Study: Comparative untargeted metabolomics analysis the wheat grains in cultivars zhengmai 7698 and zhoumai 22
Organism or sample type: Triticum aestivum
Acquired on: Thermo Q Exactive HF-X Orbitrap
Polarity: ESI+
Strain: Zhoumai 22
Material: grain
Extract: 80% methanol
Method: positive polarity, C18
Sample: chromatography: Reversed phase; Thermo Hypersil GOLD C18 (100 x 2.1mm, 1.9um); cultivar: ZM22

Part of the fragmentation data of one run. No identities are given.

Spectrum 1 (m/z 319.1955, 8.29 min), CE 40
strong (>30%): 56.9656 260.1131 110.9754 128.9856

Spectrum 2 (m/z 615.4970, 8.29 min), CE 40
strong (>30%): 615.4965
medium (5-30%): 300.9541 343.2213
weak (<5%): 417.2261 67.0548 310.3063 131.9087 353.1967 207.1683

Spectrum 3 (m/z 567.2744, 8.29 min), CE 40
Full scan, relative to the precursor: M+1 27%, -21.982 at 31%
strong (>30%): 567.2781 226.9519 90.9772
medium (5-30%): 158.9642 362.9270 300.9723
weak (<5%): 437.1972 63.0284 64.9782 227.9567 430.9185 63.0316 289.8929 99.8811

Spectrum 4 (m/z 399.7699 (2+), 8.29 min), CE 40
strong (>30%): 339.2209 478.3294 321.2100 86.0970
medium (5-30%): 479.3325 163.0156 125.0002 340.2238 56.9656 367.2617 215.0302 313.2050 322.2148 319.1934 353.2404 320.1995 95.0863 337.2055 184.0742 71.0737 504.3433 419.2547 368.2642 57.0705
weak (<5%): 353.1977 338.2085 271.6497 331.2178 300.9642 357.2307 480.3368 181.0273 71.0862 180.9577 215.0567 69.0705

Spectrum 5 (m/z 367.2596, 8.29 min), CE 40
strong (>30%): 353.2001 367.2619 335.1902
medium (5-30%): 56.9656 354.2028 321.2270 239.0958 253.1114 336.1926 269.1060 215.7703 241.1109 339.2389
weak (<5%): 323.1897 215.7970 221.0861 213.0807 317.1793 305.1807 309.2784 81.0704 303.2172 300.9539 110.9757 257.1052 83.0859 353.1481 95.0861

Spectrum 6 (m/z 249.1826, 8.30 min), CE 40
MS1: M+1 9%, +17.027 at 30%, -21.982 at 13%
strong (>30%): 84.9602 193.1237 95.0860 57.0707 220.9070 93.0698 81.0702 160.0755 109.1016 121.1017 58.0659 98.0968 105.0703 101.0960 202.8975 164.9269 220.9825 156.8899 67.0550
medium (5-30%): 86.0966 192.9128

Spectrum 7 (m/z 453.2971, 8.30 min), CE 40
strong (>30%): 453.2981
medium (5-30%): 317.2065 214.1261 439.1675 64.9782 154.9423 421.1593 172.9536 214.0870 300.9489
weak (<5%): 136.9312 214.1591 90.9772 86.0970 285.7347 210.9673

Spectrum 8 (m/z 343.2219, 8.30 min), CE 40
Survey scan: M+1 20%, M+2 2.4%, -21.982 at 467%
strong (>30%): 343.2216
weak (<5%): 325.2111

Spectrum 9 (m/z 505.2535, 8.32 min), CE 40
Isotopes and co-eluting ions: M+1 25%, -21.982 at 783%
strong (>30%): 505.2528 62.9825
medium (5-30%): 213.9265 203.0294 445.1962 300.9592
weak (<5%): 90.9771 347.1963 463.2045 418.9930 86.0970 184.8892 91.0580 352.0224 134.9233 369.1971 108.9070 411.2256 304.2980 73.0475

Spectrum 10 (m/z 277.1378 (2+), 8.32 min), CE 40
strong (>30%): 277.1378 147.0310
medium (5-30%): 131.0018 156.0362 149.0123 260.2094 93.0704 119.0859 214.2249 81.0704 120.0891 95.0860 67.0549 214.2514 69.0706 79.0549 107.0859 84.9601 97.0285 98.9756 121.1009 158.9964
weak (<5%): 300.9549 293.0532 55.0549 191.0228 160.1200 163.0439 135.1165 112.9911 109.1014 91.0544 317.1780 235.1687 159.1170 177.0071

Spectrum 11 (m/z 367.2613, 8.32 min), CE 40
strong (>30%): 353.1996 335.1893 367.2601
medium (5-30%): 56.9655 354.2028 253.1110 336.1931 239.0955 215.9306 241.1105 269.1071
weak (<5%): 323.1906 321.2274 213.0803 339.2381 305.1787 227.0961 259.1214 110.9754 317.1762 221.0853 271.1223 257.1047

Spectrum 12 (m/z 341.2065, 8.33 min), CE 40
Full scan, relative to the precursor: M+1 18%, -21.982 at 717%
strong (>30%): 341.2061
weak (<5%): 323.1880 90.9775 300.9470

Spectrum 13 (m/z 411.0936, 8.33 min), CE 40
strong (>30%): 343.2219 411.0939
weak (<5%): 344.2254 90.9771 319.1933 300.9556

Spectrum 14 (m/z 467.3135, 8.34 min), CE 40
strong (>30%): 467.3111 439.1682
medium (5-30%): 435.2858 64.9781 262.9229 184.0730 421.1558 300.9806 194.9352 331.2213
weak (<5%): 341.2078 51.9259 300.9396 440.1700 51.9244 436.2907 130.9334 86.0967 330.9104 435.3469 51.9218 57.0707 453.3682 129.8411 114.9442 119.0721

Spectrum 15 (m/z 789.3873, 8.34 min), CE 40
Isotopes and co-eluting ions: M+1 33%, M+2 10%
strong (>30%): 789.3842 365.1053 627.3346
medium (5-30%): 300.9850 300.9412 203.0531 628.3381 447.2700 465.2833 709.5052
weak (<5%): 184.0730 366.1112 305.0831 555.7390 378.4184 459.1477 421.6943 349.7857

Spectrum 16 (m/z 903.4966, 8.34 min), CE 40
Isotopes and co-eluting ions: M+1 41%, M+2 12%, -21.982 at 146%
strong (>30%): 286.9903 903.4956
medium (5-30%): 216.9916 461.2025 268.9805 124.9378
weak (<5%): 300.9528 305.0011 142.9475

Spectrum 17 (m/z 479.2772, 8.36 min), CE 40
strong (>30%): 343.2221
medium (5-30%): 447.2502 435.2626 344.2257 86.0946
weak (<5%): 411.2097 461.2685 188.0427 184.0714 228.0745 90.9748 379.1888 450.2898

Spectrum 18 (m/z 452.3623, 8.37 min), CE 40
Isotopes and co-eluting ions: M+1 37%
strong (>30%): 214.1246 214.1621 300.9641 64.9782
medium (5-30%): 214.0841 317.2088 136.9307 439.1678 214.0507 86.0969 214.1971 279.9345 57.0709 186.0661 214.2278

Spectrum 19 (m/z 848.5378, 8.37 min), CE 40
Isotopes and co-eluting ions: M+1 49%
strong (>30%): 780.5487 86.0967 300.9525 146.9816 721.4796
medium (5-30%): 545.0983 196.9671 644.2468 215.7712 254.2070 96.1193 159.8127 88.9292 309.0558

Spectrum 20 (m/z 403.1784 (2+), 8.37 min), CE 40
strong (>30%): 403.1789 322.1536 213.8577
medium (5-30%): 90.9771 322.6559 98.9756 313.1502 334.9156 300.9783 274.2151 219.0189 158.9972 95.0860
weak (<5%): 170.9969 319.1944 69.0706 81.0705 85.0287 62.4251 335.1901 110.9752 353.1982 127.0391 67.0552 220.9350 288.9224 279.0503 337.2053 357.1716 232.1216 201.0079 84.9599 109.1013 93.0703 123.1170 292.1438

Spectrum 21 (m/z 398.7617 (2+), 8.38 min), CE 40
strong (>30%): 478.3292 339.2209 319.1943 86.0970 321.2101 337.2049
medium (5-30%): 262.9225 56.9656 213.6768 163.0155 64.9781 125.0000 313.2052 194.9352 479.3297 213.7031 71.0735 320.1976 184.0740 338.2074 331.2177 57.0706 300.9467 353.2378 419.2561
weak (<5%): 95.0859 351.2204 504.3448 149.0239 71.0862 271.6509 353.1974 98.9844 62.4326 180.9581 109.1013

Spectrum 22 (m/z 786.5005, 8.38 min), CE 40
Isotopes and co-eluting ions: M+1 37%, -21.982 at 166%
strong (>30%): 184.0735 786.4951 463.2192 461.2036 124.9376
medium (5-30%): 86.0970 142.9486 124.9999 154.9421 136.9309 300.9453 185.0771 198.9747 461.2735
weak (<5%): 462.2066 172.9523 464.2218 300.9869 228.9782 98.9847 60.0814 67.0547 710.2622 62.9824 300.8838

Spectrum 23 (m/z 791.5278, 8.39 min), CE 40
strong (>30%): 198.9745
medium (5-30%): 124.9380 176.9921
weak (<5%): 629.3453 216.9871 461.2073 535.2896 87.9442 437.2064 511.2935 300.9491

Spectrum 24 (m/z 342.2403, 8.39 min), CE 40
strong (>30%): 342.2409
medium (5-30%): 215.0919 90.9769
weak (<5%): 325.2121 300.9632 274.2133 181.0495 283.2646 240.2330 310.1731 328.1831 56.9655 62.9823 324.1982 311.1887 57.0708 54.9563 64.9773 60.9581 141.1197

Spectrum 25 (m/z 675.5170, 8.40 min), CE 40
strong (>30%): 675.5178
medium (5-30%): 300.9559 513.3039
weak (<5%): 514.3101 347.0930 75.0544 337.2325 75.0585 79.0550 206.1040 583.4219 273.1272 241.8245 232.8078

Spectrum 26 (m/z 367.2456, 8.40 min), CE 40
strong (>30%): 335.1894 353.1999
medium (5-30%): 56.9656 213.0800 354.2034 336.1900 215.0418 229.0756
weak (<5%): 215.0040 90.9771 110.9754 317.1765 231.0910 323.1885 241.0744 185.0481 305.1821 241.1128 128.9861 167.0387 199.0642 239.0939 339.2388 71.9523

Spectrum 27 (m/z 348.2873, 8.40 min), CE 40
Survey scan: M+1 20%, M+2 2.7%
strong (>30%): 348.2871
weak (<5%): 302.2456 317.1787 300.9575 335.1910

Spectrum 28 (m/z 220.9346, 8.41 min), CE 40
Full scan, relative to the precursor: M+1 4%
strong (>30%): 90.9771 58.0659
weak (<5%): 138.0911 160.0754

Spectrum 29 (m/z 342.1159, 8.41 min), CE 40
strong (>30%): 342.1159
weak (<5%): 90.9770 274.2134 310.1733 328.1862 283.2633 300.9663 325.2134 84.9604 181.0483 324.2008 56.9654 175.8579 178.0633 265.8975

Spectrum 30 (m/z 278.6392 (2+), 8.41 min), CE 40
strong (>30%): 278.6391 317.1787 232.9282 81.0704 95.0859 240.0992 67.0548 149.0232 158.9277 184.0733 201.0462 219.0568 80.9483 84.9602
medium (5-30%): 86.0968 250.9381 157.5373 129.5243 109.1013 124.9998 261.2209 93.0702 104.1072 214.9177 123.1170 216.2896 107.0858 148.5318 69.0705 138.5295 186.9229 204.9333 121.1013 335.1898 135.1166 269.6334

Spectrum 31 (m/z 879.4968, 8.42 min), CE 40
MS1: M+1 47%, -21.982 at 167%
strong (>30%): 286.9905 879.4977
medium (5-30%): 461.2039 124.9380 300.9492 268.9807
weak (<5%): 305.0010 142.9481 710.1827 437.2034

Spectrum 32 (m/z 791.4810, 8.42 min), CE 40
strong (>30%): 198.9744
medium (5-30%): 213.9464 124.9376 216.9842 300.9662 176.9920
weak (<5%): 461.2042 87.9440 511.2911 629.3428 81.0706 437.2052 87.9385 535.2925

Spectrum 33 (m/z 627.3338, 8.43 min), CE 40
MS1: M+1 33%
strong (>30%): 627.3318 465.2821
medium (5-30%): 215.1842 185.0424 203.0523 300.9574 215.1578
weak (<5%): 466.2858 267.9640 188.9908

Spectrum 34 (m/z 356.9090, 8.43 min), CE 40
strong (>30%): 90.9771 288.9222 220.9347
medium (5-30%): 73.0474 91.0579 287.0074 270.9751 329.2169 215.1547
weak (<5%): 321.2393 93.0547 142.9388 215.1911 300.9702 107.0525 288.8854 343.2128 325.2054 320.2546 74.0469 75.0442 144.9341 285.0097 286.0098

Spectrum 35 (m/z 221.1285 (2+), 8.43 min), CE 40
strong (>30%): 221.1286 90.9770
medium (5-30%): 58.0659
weak (<5%): 215.8560 138.0912

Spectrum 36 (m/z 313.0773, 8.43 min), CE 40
strong (>30%): 299.0616
medium (5-30%): 283.0301 266.9991 300.0623 281.0509 73.0474 297.0457 299.2577
weak (<5%): 265.0199 57.0706 91.0579 95.0862 284.0307 81.0704 83.0861 109.1014 225.0431 267.9998 300.9530 69.0704

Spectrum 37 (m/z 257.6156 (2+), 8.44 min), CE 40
strong (>30%): 243.1107 453.1712 214.1194 471.1823 317.1785 136.9312 154.9419
medium (5-30%): 229.0016 172.9521 243.0149 210.9683 84.9604 300.9605 244.1140 472.1863 140.0683 229.0206 62.0606 228.9784 454.1732 335.1887 318.1822 62.4164 213.0251 242.9933 62.9823 397.1409 243.0403 227.0224 57.0707 230.0015 135.1170 244.0169
weak (<5%): 377.4762 157.1019

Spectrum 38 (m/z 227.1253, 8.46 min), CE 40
strong (>30%): 90.9770
medium (5-30%): 158.9642 227.1260

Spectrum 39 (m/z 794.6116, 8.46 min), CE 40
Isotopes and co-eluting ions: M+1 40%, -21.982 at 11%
strong (>30%): 794.6158
medium (5-30%): 198.9743
weak (<5%): 484.3247 199.9797 300.9866 300.9495 124.9374 176.9937 387.3658 252.1949 316.9832 119.0334

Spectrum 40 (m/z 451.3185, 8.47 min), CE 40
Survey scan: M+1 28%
strong (>30%): 451.3199
medium (5-30%): 315.1912 214.1308 214.1701
weak (<5%): 300.9665 437.1310 95.0862 302.1942 192.0131 214.0944 74.9818 50.9776 214.2369
